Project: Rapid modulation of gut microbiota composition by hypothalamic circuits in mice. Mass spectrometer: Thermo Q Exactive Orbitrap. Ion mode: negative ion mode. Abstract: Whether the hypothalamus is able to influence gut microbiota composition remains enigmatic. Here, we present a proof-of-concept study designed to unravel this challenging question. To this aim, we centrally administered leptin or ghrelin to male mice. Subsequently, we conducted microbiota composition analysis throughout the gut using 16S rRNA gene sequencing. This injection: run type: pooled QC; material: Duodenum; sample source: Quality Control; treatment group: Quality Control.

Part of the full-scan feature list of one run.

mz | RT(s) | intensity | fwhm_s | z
91.028 | 11 | 1.1e5 | 13 | -
166.862 | 14 | 2.2e4 | 29 | -
210.932 | 21 | 2.8e4 | 16 | -
222.903 | 21 | 1.9e4 | 26 | -
90.998 | 27 | 1.1e5 | 29 | -
208.935 | 27 | 6.5e4 | 42 | -
104.955 | 27 | 6.5e4 | 42 | -
152.885 | 27 | 6.4e4 | 45 | -
330.919 | 31 | 7.2e4 | 42 | -
90.988 | 31 | 3.1e4 | 43 | -
119.036 | 31 | 2.2e4 | 23 | -
168.859 | 31 | 2.2e4 | 26 | -
155.995 | 31 | 2.1e4 | 19 | -
252.942 | 31 | 2.0e4 | 26 | -
91.028 | 34 | 1.3e5 | 26 | -
160.016 | 34 | 1.7e4 | 19 | -
109.017 | 34 | 1.6e4 | 26 | -
62.001 | 34 | 1.5e4 | 16 | -
182.983 | 37 | 3.1e5 | 29 | -
137.000 | 40 | 5.1e4 | 16 | -
313.098 | 40 | 2.1e4 | 23 | -
183.001 | 43 | 1.3e5 | 26 | -
183.005 | 43 | 1.2e5 | 26 | -
112.983 | 43 | 5.2e4 | 26 | -
155.875 | 47 | 4.5e4 | 42 | -
145.063 | 47 | 3.0e4 | 39 | -
179.036 | 47 | 2.8e4 | 32 | -
293.178 | 50 | 5.5e5 | 17 | -
467.299 | 50 | 4.2e5 | 10 | -
309.174 | 50 | 3.3e5 | 13 | -
279.233 | 53 | 4.0e5 | 10 | -
389.201 | 53 | 3.2e5 | 17 | -
193.051 | 53 | 4.6e4 | 36 | -
209.067 | 53 | 3.8e4 | 59 | -
375.275 | 57 | 2.2e5 | 17 | -
416.266 | 57 | 1.4e5 | 17 | -
267.160 | 57 | 1.1e5 | 14 | -
211.098 | 57 | 1.1e5 | 27 | -
363.182 | 57 | 9.2e4 | 14 | -
327.218 | 57 | 7.4e4 | 27 | -
407.211 | 57 | 6.0e4 | 13 | -
91.001 | 60 | 5.4e5 | 23 | -
159.067 | 60 | 4.9e5 | 14 | -
187.098 | 60 | 3.5e5 | 17 | -
349.241 | 60 | 3.1e5 | 10 | -
219.031 | 60 | 2.2e5 | 14 | -
393.193 | 60 | 2.2e5 | 14 | -
158.083 | 60 | 1.5e5 | 20 | -
255.088 | 60 | 1.4e5 | 49 | -
157.052 | 60 | 1.4e5 | 20 | -
171.067 | 60 | 1.3e5 | 27 | -
227.129 | 60 | 1.2e5 | 37 | -
158.992 | 60 | 8.9e4 | 20 | -
159.032 | 60 | 8.3e4 | 14 | -
194.083 | 60 | 7.0e4 | 24 | -
91.001 | 64 | 5.4e5 | 53 | -
277.123 | 64 | 5.1e5 | 10 | -
96.010 | 64 | 4.6e5 | 14 | -
166.016 | 64 | 3.0e5 | 14 | -
510.253 | 64 | 2.2e5 | 10 | -
501.287 | 64 | 2.0e5 | 14 | -
90.981 | 64 | 1.9e5 | 33 | -
331.122 | 67 | 5.3e5 | 20 | -
340.119 | 67 | 5.2e5 | 17 | 1
139.005 | 67 | 1.6e5 | 17 | -
153.032 | 67 | 9.2e4 | 24 | -
885.551 | 67 | 7.5e4 | 20 | -
84.944 | 67 | 5.4e4 | 46 | -
315.127 | 70 | 3.7e5 | 10 | -
121.006 | 70 | 3.5e5 | 14 | -
185.083 | 70 | 2.3e5 | 24 | -
148.045 | 70 | 1.5e5 | 27 | -
137.001 | 70 | 1.4e5 | 10 | -
136.053 | 70 | 9.9e4 | 66 | -
129.032 | 70 | 8.3e4 | 14 | -
470.277 | 70 | 7.6e4 | 17 | -
281.099 | 74 | 2.1e5 | 14 | -
146.967 | 74 | 1.5e5 | 17 | -
118.017 | 74 | 1.4e5 | 27 | -
109.042 | 74 | 1.1e5 | 17 | -
383.353 | 74 | 6.8e4 | 13 | -
355.322 | 74 | 5.7e4 | 13 | -
210.984 | 77 | 6.1e5 | 17 | -
140.987 | 77 | 3.4e5 | 14 | -
227.093 | 77 | 2.1e5 | 13 | -
220.963 | 77 | 1.7e5 | 20 | -
271.227 | 77 | 1.4e5 | 13 | -
392.229 | 77 | 1.2e5 | 10 | -
215.129 | 77 | 9.5e4 | 14 | -
146.037 | 77 | 4.5e4 | 20 | -
143.036 | 80 | 5.2e5 | 13 | -
159.067 | 80 | 5.0e5 | 27 | -
134.001 | 80 | 4.1e5 | 17 | -
182.980 | 80 | 3.8e5 | 17 | -
137.026 | 80 | 3.7e5 | 17 | -
157.052 | 80 | 2.6e5 | 23 | -
98.026 | 80 | 2.0e5 | 17 | -
127.041 | 80 | 1.7e5 | 13 | -
387.239 | 80 | 1.6e5 | 13 | -
183.003 | 80 | 1.3e5 | 13 | -
113.026 | 80 | 1.3e5 | 30 | -
145.088 | 80 | 1.2e5 | 17 | -
348.166 | 80 | 1.2e5 | 13 | -
79.956 | 80 | 9.4e4 | 33 | -
502.325 | 80 | 5.8e4 | 24 | -
134.896 | 84 | 4.5e5 | 37 | -
287.036 | 84 | 4.2e5 | 13 | -
375.276 | 84 | 3.7e5 | 17 | -
100.935 | 84 | 3.0e5 | 20 | -
94.005 | 84 | 2.2e5 | 17 | -
271.155 | 84 | 1.9e5 | 16 | -
125.026 | 84 | 1.8e5 | 10 | -
373.260 | 84 | 1.8e5 | 20 | -
214.109 | 84 | 1.6e5 | 13 | -
135.021 | 84 | 1.2e5 | 20 | -
169.835 | 84 | 9.9e4 | 27 | -
128.961 | 84 | 6.5e4 | 17 | -
135.896 | 84 | 5.1e4 | 46 | -
217.072 | 84 | 4.6e4 | 23 | -
145.052 | 87 | 6.0e5 | 17 | -
195.034 | 87 | 4.0e5 | 10 | -
144.068 | 87 | 3.7e5 | 10 | -
467.300 | 87 | 3.5e5 | 23 | -
293.179 | 87 | 3.2e5 | 17 | -
188.094 | 87 | 2.8e5 | 10 | -
173.083 | 87 | 2.5e5 | 16 | -
161.047 | 87 | 2.5e5 | 17 | -
197.809 | 87 | 2.1e5 | 63 | -
389.255 | 87 | 1.9e5 | 16 | -
255.160 | 87 | 1.9e5 | 13 | -
156.068 | 87 | 1.8e5 | 23 | -
191.010 | 87 | 1.6e5 | 20 | -
165.032 | 87 | 1.6e5 | 23 | -
110.001 | 87 | 9.1e4 | 33 | -
195.031 | 87 | 5.9e4 | 27 | -
134.037 | 87 | 4.1e4 | 43 | -
313.099 | 90 | 5.8e5 | 13 | -
443.257 | 90 | 4.4e5 | 10 | -
176.039 | 90 | 4.3e5 | 16 | -
175.026 | 90 | 4.2e5 | 13 | -
171.067 | 90 | 3.7e5 | 20 | -
118.905 | 90 | 3.7e5 | 13 | -
183.005 | 90 | 3.5e5 | 13 | -
237.044 | 90 | 3.3e5 | 20 | -
187.062 | 90 | 2.9e5 | 13 | -
311.169 | 90 | 2.7e5 | 16 | -
116.908 | 90 | 2.6e5 | 13 | -
325.184 | 90 | 2.2e5 | 10 | -
142.052 | 90 | 1.8e5 | 13 | -
243.124 | 90 | 1.8e5 | 13 | -
162.983 | 90 | 1.7e5 | 46 | -
160.898 | 90 | 1.1e5 | 36 | -
151.041 | 90 | 1.0e5 | 23 | -
163.041 | 90 | 8.9e4 | 16 | -
182.010 | 90 | 8.3e4 | 13 | -
91.991 | 90 | 8.1e4 | 36 | -
185.046 | 90 | 6.1e4 | 36 | -
171.079 | 90 | 5.7e4 | 16 | -
166.027 | 90 | 3.9e4 | 27 | -
235.028 | 94 | 3.7e5 | 13 | -
121.031 | 94 | 3.4e5 | 16 | -
89.029 | 94 | 3.2e5 | 20 | -
89.003 | 94 | 2.6e5 | 23 | -
89.048 | 94 | 2.6e5 | 16 | -
251.059 | 94 | 1.9e5 | 16 | -
173.046 | 94 | 1.7e5 | 23 | -
393.195 | 94 | 1.4e5 | 13 | -
144.961 | 94 | 8.8e4 | 16 | -
363.018 | 97 | 4.9e5 | 16 | -
736.521 | 97 | 4.3e5 | 10 | -
261.091 | 97 | 2.2e5 | 10 | -
353.034 | 97 | 1.4e5 | 10 | -
122.026 | 97 | 3.6e4 | 128 | -
385.187 | 100 | 3.5e5 | 13 | -
401.219 | 100 | 3.1e5 | 20 | -
219.015 | 100 | 3.1e5 | 10 | -
261.007 | 100 | 2.6e5 | 10 | -
243.968 | 100 | 1.7e5 | 36 | -
413.219 | 100 | 1.4e5 | 10 | -
256.013 | 100 | 8.3e4 | 29 | -
171.031 | 100 | 6.1e4 | 33 | -
207.052 | 103 | 5.6e5 | 13 | -
152.997 | 103 | 3.8e5 | 23 | -
273.037 | 103 | 2.7e5 | 13 | -
388.180 | 103 | 1.2e5 | 10 | -
303.083 | 103 | 9.9e4 | 59 | -
215.056 | 103 | 7.9e4 | 23 | -
129.938 | 103 | 3.7e4 | 13 | -
71.014 | 107 | 4.8e5 | 13 | -
188.094 | 107 | 2.9e5 | 13 | -
379.213 | 107 | 1.4e5 | 23 | -
174.078 | 107 | 1.1e5 | 20 | -
465.322 | 107 | 1.1e5 | 16 | -
492.278 | 107 | 1.0e5 | 10 | -
230.103 | 107 | 8.8e4 | 20 | -
189.859 | 107 | 5.4e4 | 23 | -
241.120 | 110 | 5.8e5 | 13 | -
159.031 | 110 | 3.4e5 | 20 | -
374.139 | 110 | 2.2e5 | 13 | -
91.010 | 110 | 1.2e5 | 36 | -
73.029 | 110 | 1.1e5 | 16 | -
377.197 | 110 | 6.8e4 | 29 | -
162.840 | 113 | 5.2e5 | 26 | -
160.843 | 113 | 5.1e5 | 29 | -
274.039 | 113 | 3.6e5 | 10 | -
629.335 | 113 | 2.5e5 | 13 | -
389.091 | 113 | 2.0e5 | 10 | -
346.170 | 113 | 1.8e5 | 13 | -
164.837 | 113 | 1.7e5 | 20 | -
366.102 | 113 | 1.7e5 | 13 | -
480.279 | 113 | 1.2e5 | 13 | -
116.930 | 113 | 1.0e5 | 56 | -
189.078 | 113 | 9.2e4 | 39 | -
639.412 | 113 | 7.8e4 | 10 | -
228.088 | 113 | 7.3e4 | 13 | -
257.819 | 113 | 7.0e4 | 16 | -
140.987 | 113 | 6.9e4 | 43 | -
418.227 | 113 | 6.6e4 | 29 | -
255.822 | 113 | 6.3e4 | 23 | -
170.055 | 113 | 6.3e4 | 79 | -
222.012 | 116 | 5.6e5 | 13 | -
223.009 | 116 | 5.3e5 | 13 | -
367.087 | 116 | 3.1e5 | 23 | -
193.018 | 116 | 2.3e5 | 13 | -
269.025 | 116 | 2.2e5 | 10 | -
152.000 | 116 | 7.7e4 | 56 | -
411.203 | 116 | 5.5e4 | 16 | -
163.016 | 116 | 4.1e4 | 144 | -
188.982 | 116 | 4.0e4 | 20 | -
385.187 | 120 | 3.5e5 | 13 | -
182.982 | 120 | 3.2e5 | 79 | -
227.104 | 120 | 2.9e5 | 10 | -
401.218 | 120 | 1.5e5 | 23 | -
165.043 | 120 | 1.3e5 | 69 | -
595.276 | 120 | 1.1e5 | 16 | -
117.057 | 120 | 7.0e4 | 53 | -
73.971 | 120 | 5.9e4 | 109 | -
60.254 | 123 | 3.9e5 | 10 | -
155.875 | 123 | 3.6e5 | 26 | -
157.015 | 123 | 2.2e5 | 13 | -
368.937 | 123 | 2.1e5 | 13 | -
478.317 | 123 | 2.1e5 | 23 | -
287.002 | 123 | 2.0e5 | 10 | -
258.025 | 123 | 1.9e5 | 17 | -
101.025 | 123 | 1.9e5 | 13 | -
183.005 | 123 | 1.7e5 | 66 | -
385.020 | 123 | 1.3e5 | 13 | -
469.280 | 123 | 1.1e5 | 17 | -
155.000 | 123 | 6.1e4 | 17 | -
67.009 | 123 | 5.5e4 | 13 | -
290.052 | 126 | 5.0e5 | 13 | -
281.051 | 126 | 4.6e5 | 13 | -
83.014 | 126 | 2.8e5 | 13 | -
127.005 | 126 | 2.4e5 | 20 | -
300.952 | 126 | 2.3e5 | 13 | -
366.940 | 126 | 1.7e5 | 13 | -
143.036 | 126 | 1.5e5 | 20 | -
302.949 | 126 | 1.4e5 | 13 | -
61.986 | 126 | 1.4e5 | 17 | -
336.973 | 126 | 1.3e5 | 13 | -
383.171 | 126 | 1.1e5 | 13 | -
442.230 | 126 | 8.4e4 | 13 | -
247.076 | 126 | 8.0e4 | 13 | -
259.005 | 126 | 6.1e4 | 30 | -
181.015 | 126 | 5.1e4 | 30 | -
182.925 | 126 | 4.6e4 | 43 | -
168.031 | 126 | 3.8e4 | 26 | -
305.070 | 130 | 2.6e5 | 13 | -
865.506 | 130 | 2.4e5 | 13 | 1
125.037 | 130 | 5.9e4 | 82 | -
128.930 | 130 | 2.9e4 | 39 | -
224.057 | 133 | 3.8e5 | 10 | -
133.052 | 133 | 3.8e5 | 23 | -
272.125 | 133 | 3.5e5 | 10 | -
464.301 | 133 | 2.8e5 | 17 | -
335.121 | 133 | 2.3e5 | 10 | -
631.350 | 133 | 2.1e5 | 33 | -
286.129 | 133 | 1.1e5 | 10 | -
529.283 | 133 | 5.9e4 | 29 | -
531.299 | 133 | 5.2e4 | 13 | -
125.026 | 133 | 4.0e4 | 23 | -
188.003 | 136 | 4.4e5 | 13 | -
182.982 | 136 | 4.2e5 | 69 | -
491.228 | 136 | 3.9e5 | 13 | -
181.052 | 136 | 3.5e5 | 16 | -
349.002 | 136 | 2.5e5 | 13 | -
376.144 | 136 | 1.8e5 | 16 | -
330.167 | 136 | 1.3e5 | 13 | -
127.016 | 136 | 9.2e4 | 72 | -
356.154 | 136 | 8.1e4 | 13 | -
645.329 | 136 | 7.4e4 | 13 | -
399.167 | 136 | 5.5e4 | 26 | -
427.234 | 136 | 5.0e4 | 20 | -
115.016 | 136 | 3.5e4 | 59 | -
319.140 | 140 | 4.8e5 | 13 | -
229.120 | 140 | 3.2e5 | 10 | -
202.073 | 140 | 3.1e5 | 13 | -
173.046 | 140 | 2.1e5 | 13 | -
819.517 | 140 | 2.0e5 | 16 | -
388.180 | 140 | 2.0e5 | 16 | -
381.228 | 140 | 1.6e5 | 20 | -
366.144 | 140 | 1.5e5 | 13 | -
215.104 | 140 | 1.4e5 | 13 | -
390.195 | 140 | 1.1e5 | 16 | -
382.136 | 140 | 1.1e5 | 10 | -
443.228 | 140 | 4.3e4 | 20 | -
123.021 | 140 | 3.6e4 | 180 | -
150.981 | 143 | 6.1e5 | 13 | -
178.000 | 143 | 5.0e5 | 10 | -
817.504 | 143 | 4.9e5 | 16 | 1
134.866 | 143 | 4.4e5 | 59 | -
242.947 | 143 | 4.1e5 | 16 | -
146.047 | 143 | 4.1e5 | 13 | -
351.018 | 143 | 3.7e5 | 13 | -
423.179 | 143 | 2.8e5 | 10 | -
295.049 | 143 | 2.7e5 | 13 | -
244.944 | 143 | 2.6e5 | 13 | -
450.198 | 143 | 2.5e5 | 16 | -
347.135 | 143 | 2.4e5 | 16 | -
136.864 | 143 | 2.2e5 | 56 | -
152.979 | 143 | 2.0e5 | 10 | -
503.212 | 143 | 1.5e5 | 10 | -
200.021 | 143 | 1.4e5 | 13 | -
540.335 | 143 | 1.2e5 | 16 | -
245.114 | 143 | 1.0e5 | 20 | -
425.177 | 143 | 9.6e4 | 13 | -
119.018 | 143 | 9.6e4 | 10 | -
191.020 | 143 | 9.6e4 | 13 | -
102.021 | 143 | 8.2e4 | 46 | -
174.078 | 143 | 8.1e4 | 33 | -
793.504 | 143 | 7.9e4 | 13 | -
171.067 | 143 | 7.3e4 | 36 | -
177.041 | 143 | 6.2e4 | 26 | -
138.861 | 143 | 4.2e4 | 43 | -
135.896 | 143 | 4.0e4 | 16 | -
169.015 | 143 | 3.9e4 | 56 | -
248.023 | 143 | 3.5e4 | 16 | -
84.021 | 143 | 3.4e4 | 29 | -
493.244 | 143 | 3.0e4 | 13 | -
179.036 | 146 | 4.8e5 | 10 | -
334.133 | 146 | 2.3e5 | 13 | -
197.976 | 146 | 2.3e5 | 13 | -
223.058 | 146 | 2.2e5 | 13 | -
367.013 | 146 | 1.9e5 | 16 | -
495.223 | 146 | 1.9e5 | 13 | -
538.320 | 146 | 1.3e5 | 20 | -
79.957 | 146 | 1.1e5 | 13 | -
417.214 | 146 | 1.1e5 | 16 | -
162.895 | 146 | 8.8e4 | 36 | -
632.353 | 146 | 7.4e4 | 33 | -
376.180 | 146 | 6.5e4 | 16 | -
99.927 | 146 | 3.3e4 | 36 | -
188.983 | 146 | 2.6e4 | 26 | -
203.020 | 149 | 2.8e5 | 16 | -
445.208 | 149 | 1.1e5 | 16 | -
403.154 | 149 | 9.7e4 | 13 | -
357.178 | 149 | 7.7e4 | 20 | -
155.047 | 149 | 3.7e4 | 49 | -
379.139 | 153 | 5.8e5 | 13 | -
392.138 | 153 | 4.7e5 | 16 | 1
75.009 | 153 | 4.5e5 | 26 | -
271.004 | 153 | 3.4e5 | 20 | -
217.018 | 153 | 2.9e5 | 13 | -
262.002 | 153 | 2.5e5 | 13 | -
427.198 | 153 | 2.0e5 | 16 | -
554.317 | 153 | 1.8e5 | 20 | -
381.136 | 153 | 1.3e5 | 13 | -
156.006 | 153 | 9.9e4 | 72 | -
223.065 | 153 | 8.5e4 | 23 | -
272.114 | 153 | 7.1e4 | 13 | -
293.051 | 153 | 6.6e4 | 23 | -
164.048 | 153 | 5.5e4 | 79 | -
441.214 | 153 | 4.8e4 | 16 | -
229.013 | 153 | 4.6e4 | 26 | -
254.015 | 156 | 5.7e5 | 46 | 1
169.052 | 156 | 5.6e5 | 56 | -
515.268 | 156 | 5.6e5 | 13 | 1
393.065 | 156 | 5.5e5 | 13 | 1
159.031 | 156 | 4.2e5 | 13 | -
130.931 | 156 | 3.8e5 | 16 | -
105.020 | 156 | 3.1e5 | 20 | -
145.052 | 156 | 2.8e5 | 16 | -
769.505 | 156 | 2.8e5 | 13 | 1
401.204 | 156 | 2.5e5 | 20 | -
84.010 | 156 | 2.4e5 | 29 | -
96.010 | 156 | 2.3e5 | 98 | -
431.229 | 156 | 2.2e5 | 23 | 1
142.052 | 156 | 2.1e5 | 20 | -
199.020 | 156 | 1.9e5 | 10 | -
221.031 | 156 | 1.8e5 | 33 | -
771.520 | 156 | 1.6e5 | 13 | 1
190.019 | 156 | 1.5e5 | 13 | -
275.071 | 156 | 1.5e5 | 20 | -
224.042 | 156 | 1.4e5 | 10 | -
140.997 | 156 | 1.3e5 | 13 | -
118.905 | 156 | 1.3e5 | 33 | -
140.037 | 156 | 1.0e5 | 89 | -
89.028 | 156 | 7.9e4 | 26 | -
189.078 | 156 | 7.2e4 | 30 | -
579.391 | 156 | 6.9e4 | 13 | -
